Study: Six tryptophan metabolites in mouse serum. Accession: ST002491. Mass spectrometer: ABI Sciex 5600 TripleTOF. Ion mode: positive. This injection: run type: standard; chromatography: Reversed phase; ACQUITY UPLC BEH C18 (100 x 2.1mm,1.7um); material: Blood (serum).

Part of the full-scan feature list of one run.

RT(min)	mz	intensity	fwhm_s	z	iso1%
12.20	263.0568	3.9e3	7	-	-
12.20	526.2938	1.9e3	17	1	40
12.24	230.2476	1.6e3	7	-	-
12.28	290.2691	5.3e3	7	-	-
12.32	272.2594	1.9e3	12	-	-
12.40	309.1314	1.8e4	10	1	16
12.40	304.1760	2.2e3	7	1	26
12.44	353.1583	5.4e3	10	1	19
12.44	348.2029	1.9e3	14	-	-
12.47	397.1840	7.1e3	12	1	20
12.47	436.2544	2.7e3	26	-	-
12.47	392.2289	2.1e3	48	-	-
12.51	441.2103	3.3e3	19	-	-
12.55	526.2936	4.2e3	10	-	-
12.59	387.1800	2.8e3	14	-	-
12.87	437.1946	1.4e4	14	-	-
12.91	500.2775	1.8e3	40	-	-
12.91	838.5091	1.8e3	50	-	-
12.95	350.2551	3.8e3	10	-	-
12.95	770.0602	1.5e3	24	-	-
12.99	241.1412	3.0e3	12	-	-
12.99	796.5262	2.4e3	29	-	-
13.03	849.5450	1.9e3	38	-	-
13.07	527.2971	4.0e3	48	-	-
13.07	750.5430	2.2e3	19	1	62
13.11	792.5585	3.9e3	50	-	-
13.11	880.4779	1.6e3	59	-	-
13.15	759.5744	3.8e5	69	-	-
13.15	415.2126	4.1e4	7	1	34
13.15	437.1939	2.6e4	7	1	26
13.15	777.5466	2.1e3	24	-	-
13.15	765.5287	1.9e3	86	-	-
13.15	767.5441	1.7e3	21	-	-
13.19	781.0573	3.0e3	45	1	69
13.19	787.5959	2.0e3	21	-	-
13.19	814.5619	1.8e3	21	-	-
13.19	790.0391	1.7e3	29	-	-
13.23	195.1017	4.0e3	17	-	-
13.23	822.5541	2.5e3	24	-	-
13.23	355.0702	2.4e3	17	-	-
13.23	793.5542	2.4e3	29	-	-
13.23	770.0655	2.3e3	33	1	77
13.23	406.7503	2.2e3	78	-	-
13.23	780.0578	1.8e3	14	-	-
13.27	780.5528	6.8e4	78	1	49
13.27	787.0314	2.5e3	52	2	105
13.27	569.3458	2.0e3	40	-	-
13.27	801.5362	2.0e3	26	-	-
13.27	167.0705	1.9e3	10	-	-
13.27	829.5513	1.7e3	21	-	-
13.31	848.5409	4.2e3	69	-	-
13.31	337.1680	3.8e3	83	-	-
13.31	381.3523	2.7e3	71	-	-
13.31	757.1680	2.6e3	21	-	-
13.31	408.2515	2.5e3	78	-	-
13.31	787.5250	2.1e3	40	2	57
13.31	822.5434	2.1e3	38	-	-
13.31	420.7487	1.8e3	17	-	-
13.31	788.5481	1.8e3	26	-	-
13.35	766.5424	2.9e3	17	-	-
13.35	840.5754	2.4e3	33	-	-
13.35	403.2752	2.0e3	26	1	43
13.35	839.5126	1.6e3	19	-	-
13.39	526.2941	1.4e4	43	-	-
13.39	520.3407	1.2e4	40	1	27
13.39	568.3414	6.2e3	19	-	-
13.39	542.3222	2.4e3	12	-	-
13.39	800.5338	2.1e3	59	-	-
13.39	339.1637	1.8e3	48	-	-
13.39	816.5511	1.7e3	24	-	-
13.43	399.2642	4.6e3	95	2	38
13.43	862.5037	2.8e3	17	-	-
13.43	408.7480	2.4e3	74	1	27
13.43	497.3444	2.2e3	57	-	-
13.43	528.3018	1.8e3	33	-	-
13.43	812.5407	1.8e3	29	-	-
13.43	793.6010	1.6e3	24	-	-
13.46	383.3680	5.7e3	95	-	-
13.46	544.3410	4.5e3	43	1	32
13.46	764.5247	4.0e3	67	-	-
13.46	407.7495	3.9e3	76	-	-
13.46	786.5303	3.5e3	52	-	-
13.46	390.7740	3.5e3	86	-	-
13.46	391.2785	2.8e3	100	-	-
13.46	432.7531	2.1e3	19	-	-
13.46	778.0492	2.1e3	64	-	-
13.50	758.5708	5.7e5	67	-	-
13.50	502.2935	5.7e3	38	-	-
13.50	478.2942	2.9e3	31	-	-
13.50	781.0465	2.3e3	14	-	-
13.50	816.5806	2.1e3	24	-	-
13.50	861.4992	2.1e3	31	-	-
13.50	823.5665	2.0e3	14	-	-
13.50	757.1494	2.0e3	21	-	-
13.50	860.4993	1.9e3	40	-	-
13.50	748.5803	1.8e3	62	-	-
13.50	754.5392	1.8e3	48	-	-
13.50	842.5258	1.7e3	19	-	-
13.50	808.4611	1.7e3	21	-	-
13.50	724.5296	1.6e3	31	-	-
13.50	650.4401	1.6e3	55	-	-
13.54	756.1564	4.6e3	38	-	-
13.54	798.5322	3.6e3	45	-	-
13.54	852.6032	2.1e3	17	-	-
13.54	184.0743	1.7e3	31	-	-
13.54	881.4735	1.7e3	21	-	-
13.54	575.5061	1.7e3	33	-	-
13.54	418.7493	1.6e3	81	-	-
13.54	780.1028	1.6e3	26	-	-
13.58	794.6047	4.0e3	19	-	-
13.58	766.5346	2.8e3	29	-	-
13.58	793.0511	2.7e3	24	-	-
13.58	796.5296	2.3e3	38	-	-
13.58	903.5436	2.1e3	19	-	-
13.58	802.5956	1.9e3	50	-	-
13.58	817.5826	1.9e3	36	-	-
13.62	760.5771	6.5e4	71	1	22
13.62	769.5597	3.3e3	62	-	-
13.62	826.5353	3.2e3	17	-	-
13.62	801.0359	1.9e3	21	-	-
13.66	799.0343	3.0e3	29	2	151
13.66	850.5780	2.8e3	45	-	-
13.66	706.4666	2.5e3	31	-	-
13.66	823.5385	2.0e3	17	1	82
13.66	725.5336	1.7e3	29	-	-
13.66	738.5069	1.6e3	100	-	-
13.70	398.7628	7.2e3	93	-	-
13.70	522.3556	5.2e3	45	1	41
13.70	774.5615	3.3e3	45	1	61
13.70	773.5597	2.9e3	7	-	-
13.70	546.3536	2.2e3	31	-	-
13.70	767.5318	1.7e3	36	-	-
13.70	391.7743	1.5e3	74	-	-
13.74	746.5684	9.1e3	90	-	-
13.74	756.1699	3.6e3	26	-	-
13.74	789.5490	3.3e3	64	2	90
13.74	762.5825	2.9e3	57	-	-
13.74	797.5319	2.6e3	14	-	-
13.74	384.3714	2.4e3	83	-	-
13.74	421.2563	2.4e3	43	-	-
13.74	361.1686	2.3e3	95	-	-
13.74	795.0714	2.0e3	29	-	-
13.74	403.7799	1.9e3	171	-	-
13.74	743.5719	1.8e3	14	-	-
13.74	841.5784	1.7e3	36	-	-
13.78	496.3401	7.6e3	55	-	-
13.78	479.3336	3.6e3	90	-	-
13.78	794.0566	2.5e3	38	-	-
13.78	420.2518	2.1e3	105	-	-
13.78	851.5914	2.0e3	45	-	-
13.78	518.3206	1.7e3	29	-	-
13.78	820.5313	1.7e3	88	1	59
13.78	402.7740	1.6e3	81	-	-
13.82	745.5582	8.3e3	64	-	-
13.82	820.5958	3.3e3	45	-	-
13.82	782.0625	2.6e3	40	-	-
13.82	798.5654	2.6e3	10	-	-
13.82	654.4309	2.1e3	17	-	-
13.82	780.0778	2.0e3	52	-	-
13.82	339.1621	1.9e3	19	-	-
13.86	784.5854	1.9e5	354	-	-
13.86	770.5707	6.6e3	147	-	-
13.86	636.3887	5.7e3	12	1	33
13.86	749.5321	4.5e3	83	-	-
13.86	816.5756	3.9e3	140	-	-
13.86	480.3077	1.9e3	33	-	-
13.86	734.5633	1.8e3	40	-	-
13.86	809.6528	1.8e3	48	-	-
13.86	409.2486	1.8e3	50	-	-
13.86	791.0534	1.8e3	33	-	-
13.86	726.5422	1.6e3	55	-	-
13.86	505.3488	1.6e3	52	-	-
13.90	782.5705	2.9e5	86	-	-
13.90	410.7628	4.1e3	126	-	-
13.90	747.5738	4.0e3	78	-	-
13.90	398.2277	2.6e3	7	-	-
13.90	858.5999	2.4e3	95	-	-
13.90	770.5131	1.9e3	19	-	-
13.90	904.5485	1.6e3	55	-	-
13.94	804.5531	3.7e4	124	1	54
13.94	757.5581	1.6e4	81	-	-
13.94	580.3630	5.2e3	10	1	33
13.94	811.5353	2.2e3	81	2	96
13.94	724.5277	1.9e3	59	-	-
13.94	363.1625	1.7e3	64	-	-
13.94	402.7711	1.7e3	36	-	-
13.98	744.5551	1.8e4	81	-	-
13.98	748.5287	1.0e4	81	-	-
13.98	794.5853	9.7e3	71	-	-
13.98	750.5426	7.0e3	109	1	45
13.98	767.5423	1.8e3	50	-	-
13.98	399.7671	1.6e3	17	-	-
14.02	783.5742	1.4e5	86	-	-
14.02	779.5421	4.1e3	64	-	-
14.02	411.2650	2.4e3	88	-	-
14.02	624.3864	2.1e3	33	1	50
14.02	813.0432	2.1e3	31	-	-
14.02	754.5806	1.8e3	21	-	-
14.06	716.5234	6.2e3	105	1	48
14.06	650.4042	3.7e3	12	-	-
14.06	524.3712	3.5e3	102	-	-
14.06	934.5310	3.1e3	29	1	57
14.06	419.7502	3.0e3	109	-	-
14.06	864.5294	1.8e3	24	-	-
14.06	769.5526	1.8e3	36	-	-
14.10	731.6067	5.3e3	105	-	-
14.10	793.5854	4.4e3	102	-	-
14.10	771.5740	3.2e3	97	-	-
14.14	756.5551	2.9e4	88	-	-
14.14	778.5387	9.8e3	64	-	-
14.14	420.7533	2.7e3	135	-	-
14.14	704.4170	1.7e3	19	-	-
14.18	676.4200	3.6e3	12	1	39
14.18	594.3757	3.2e3	10	1	33
14.18	411.7694	3.0e3	131	-	-
14.18	828.5439	2.7e3	24	-	-
14.18	662.4014	1.8e3	21	-	-
14.18	768.5503	1.5e3	31	-	-
14.22	866.5236	1.7e3	31	-	-
14.26	606.3783	3.7e3	10	1	41
14.26	766.5387	2.9e3	107	-	-
14.26	365.1365	2.8e3	12	-	-
14.26	718.4278	1.9e3	12	-	-
14.30	795.5768	4.5e3	31	-	-
14.34	369.3525	1.8e3	178	-	-
14.34	421.2527	1.7e3	31	-	-
14.38	846.5499	2.4e3	50	-	-
14.45	313.1446	9.2e3	12	-	-
14.45	149.0234	2.3e3	10	-	-
14.45	678.4345	2.1e3	112	-	-
14.45	205.0862	1.6e3	12	-	-
14.49	798.5642	2.5e3	119	1	42
14.49	313.2359	1.8e3	12	-	-
14.49	797.5406	1.6e3	26	-	-
14.53	399.2517	5.5e4	10	1	24
14.53	794.6029	3.3e3	31	-	-
14.53	620.3931	1.6e3	7	-	-
14.57	504.3454	3.8e3	114	-	-
14.57	872.5468	2.6e3	29	-	-
14.57	357.3023	2.4e3	95	-	-
14.57	848.5403	1.7e3	24	-	-
14.57	864.5229	1.7e3	14	-	-
14.61	732.6091	2.9e3	95	-	-
14.69	716.4492	1.6e3	21	-	-
14.69	654.4359	1.6e3	10	-	-
14.73	469.1875	3.0e3	7	-	-
14.77	794.5747	6.7e3	48	-	-
14.77	902.5398	2.1e3	40	-	-
14.77	371.1030	2.1e3	10	-	-
14.77	421.2539	1.5e3	38	-	-
14.81	840.5718	2.8e3	112	-	-
14.85	790.5610	1.3e4	67	-	-
14.85	774.5596	3.8e3	97	1	48
14.85	788.5553	2.3e3	86	-	-
14.85	773.5532	2.2e3	24	-	-
14.85	745.5944	1.9e3	29	-	-
14.89	812.5423	5.2e3	59	1	49
14.93	802.5396	6.0e3	38	1	38
14.93	767.5778	4.0e3	178	-	-
14.93	875.5786	1.6e3	40	-	-
15.05	878.5425	2.1e3	97	-	-
15.09	664.4213	2.3e3	67	-	-
15.21	791.5640	6.2e3	69	-	-
15.21	284.2951	3.4e3	14	1	20
15.21	836.6036	2.1e3	97	-	-
15.25	815.5631	1.8e3	124	-	-
15.25	729.5905	1.6e3	69	-	-
15.25	898.5688	1.6e3	64	-	-
15.29	817.5703	2.1e3	86	-	-
15.29	662.4408	2.1e3	10	-	-
15.33	854.5676	7.7e3	88	1	57
15.33	650.4400	2.4e3	12	1	30
15.37	844.5300	2.0e3	55	-	-
15.37	608.3933	1.9e3	48	-	-
15.44	856.5796	3.7e3	83	-	-
15.44	794.5685	3.4e3	21	-	-
15.44	730.5391	2.9e3	71	-	-
15.44	962.5609	1.6e3	114	-	-
15.48	830.5639	1.6e4	181	-	-
15.48	825.5846	2.2e3	19	-	-
15.48	718.4649	1.8e3	14	1	47
15.48	622.4081	1.7e3	43	-	-
15.48	827.5966	1.7e3	29	-	-
15.52	804.0122	1.8e3	14	-	-
15.52	765.5658	1.7e3	45	-	-
15.56	742.5389	2.5e3	48	-	-
15.60	814.5595	2.9e3	95	-	-
15.60	704.4505	2.1e3	90	-	-
15.60	864.5579	1.8e3	43	-	-
15.64	834.5952	1.1e4	245	-	-
15.64	740.5237	3.8e3	93	-	-
15.64	842.5786	2.3e3	62	-	-
15.64	506.3595	1.6e3	107	-	-
15.68	766.5729	8.8e3	181	-	-
15.68	831.5697	7.4e3	133	-	-
15.68	848.5648	4.5e3	88	-	-
15.68	823.5457	3.3e3	97	-	-
15.68	788.5474	2.4e3	14	-	-
15.68	851.5891	2.2e3	36	-	-
15.68	632.2779	1.9e3	102	-	-
15.72	810.5970	2.0e4	342	-	-
15.72	800.5794	3.8e3	166	1	63
15.72	819.0638	2.3e3	17	-	-
15.72	826.5504	1.6e3	33	-	-
15.72	910.4966	1.5e3	29	-	-
15.76	742.5750	3.0e3	43	-	-
15.76	894.6029	2.8e3	48	-	-
15.76	822.6002	2.5e3	31	-	-
15.76	795.5703	1.7e3	24	-	-
15.80	774.5899	3.0e3	52	-	-
15.80	824.5435	2.7e3	33	-	-
15.80	716.5589	2.2e3	45	-	-
15.80	802.5470	2.1e3	36	-	-
15.80	815.5597	2.0e3	19	-	-
15.80	767.5430	2.0e3	19	-	-
15.80	387.1639	1.8e3	52	-	-
15.80	720.5543	1.7e3	31	1	73
15.84	908.4979	2.2e3	33	-	-
15.84	847.5404	1.9e3	45	-	-
15.84	879.5746	1.9e3	12	-	-
15.84	783.6336	1.9e3	19	-	-
15.84	743.5452	1.8e3	45	-	-
15.84	831.0636	1.7e3	17	-	-
15.84	963.5665	1.7e3	38	-	-
15.88	793.5905	4.3e3	43	-	-
15.88	423.7684	3.0e3	138	-	-
15.88	774.5424	2.8e3	24	-	-
15.88	802.5995	2.3e3	17	-	-
15.88	836.0404	2.1e3	29	-	-
15.88	468.3881	2.0e3	17	-	-
15.88	829.0537	1.8e3	14	-	-
15.88	865.5639	1.6e3	17	-	-
15.92	795.6030	3.0e3	40	-	-
15.92	429.3189	3.0e3	14	-	-
15.92	812.6064	2.3e3	166	-	-
15.92	385.2933	2.2e3	21	-	-
15.92	849.5765	2.1e3	21	-	-
15.92	865.5207	1.8e3	26	-	-
15.92	363.3105	1.8e3	14	-	-
15.92	812.0403	1.6e3	31	-	-
15.96	774.5576	3.2e3	26	-	-
15.96	896.5519	3.1e3	45	1	72
15.96	764.5595	3.0e3	78	-	-
15.96	746.6033	2.2e3	26	-	-
15.96	782.0787	2.2e3	17	-	-
15.96	777.5726	2.0e3	21	-	-
15.96	383.7907	1.9e3	55	-	-
15.96	880.5536	1.7e3	14	-	-
15.96	876.5410	1.7e3	17	-	-
15.96	823.0298	1.6e3	12	-	-
16.00	432.7469	3.6e3	38	-	-
16.00	424.3631	2.1e3	14	-	-
16.00	895.6090	2.1e3	52	1	60
16.00	909.5007	1.9e3	38	-	-
16.00	873.5670	1.9e3	17	-	-
16.00	794.0601	1.6e3	38	-	-
16.04	808.5799	2.5e5	114	-	-
16.04	726.5643	4.7e3	29	-	-
16.04	825.5438	3.7e3	55	-	-
16.04	816.5622	3.5e3	24	-	-
16.04	878.5691	3.2e3	55	-	-
16.04	892.5818	2.6e3	17	-	-
16.04	400.7671	2.6e3	33	-	-
16.04	930.5714	2.3e3	31	-	-
16.04	748.5177	2.1e3	10	-	-
16.04	430.2521	2.0e3	21	-	-
16.04	784.5242	1.9e3	14	-	-
16.08	836.5384	2.8e3	52	-	-
16.08	896.5369	2.4e3	59	-	-
16.08	805.0450	2.2e3	10	-	-
16.08	415.7769	2.0e3	40	-	-
16.12	744.5903	1.1e4	135	1	61
16.12	802.5920	2.3e3	38	-	-
16.12	904.5560	1.7e3	14	-	-
16.12	757.5624	1.6e3	19	-	-
16.16	371.2649	3.5e3	52	-	-
16.16	874.5700	3.0e3	17	-	-
16.16	776.5759	2.8e3	133	-	-
16.16	743.5751	2.5e3	48	-	-
16.16	896.5589	2.3e3	17	-	-
16.16	852.6068	1.8e3	29	-	-
16.16	402.7732	1.5e3	14	-	-
16.20	809.5859	4.9e4	173	-	-
16.20	822.5523	5.4e3	107	-	-
16.20	804.0046	5.3e3	36	-	-
16.20	768.5542	4.1e3	24	-	-
16.20	775.5681	3.2e3	12	-	-
16.20	796.5356	2.8e3	24	-	-
16.20	868.5329	2.4e3	12	-	-
16.20	886.5078	2.1e3	17	1	54
16.20	838.5571	2.0e3	33	-	-
16.20	823.0407	1.9e3	29	-	-
16.20	836.6126	1.8e3	19	-	-
16.20	678.4708	1.6e3	19	-	-
16.24	784.0380	3.5e3	17	-	-
16.24	381.2537	1.5e3	24	-	-
16.28	705.5820	1.7e4	52	-	-
16.28	422.7623	8.8e3	112	-	-
16.28	818.0617	4.5e3	36	1	26
16.28	415.2749	3.6e3	112	-	-
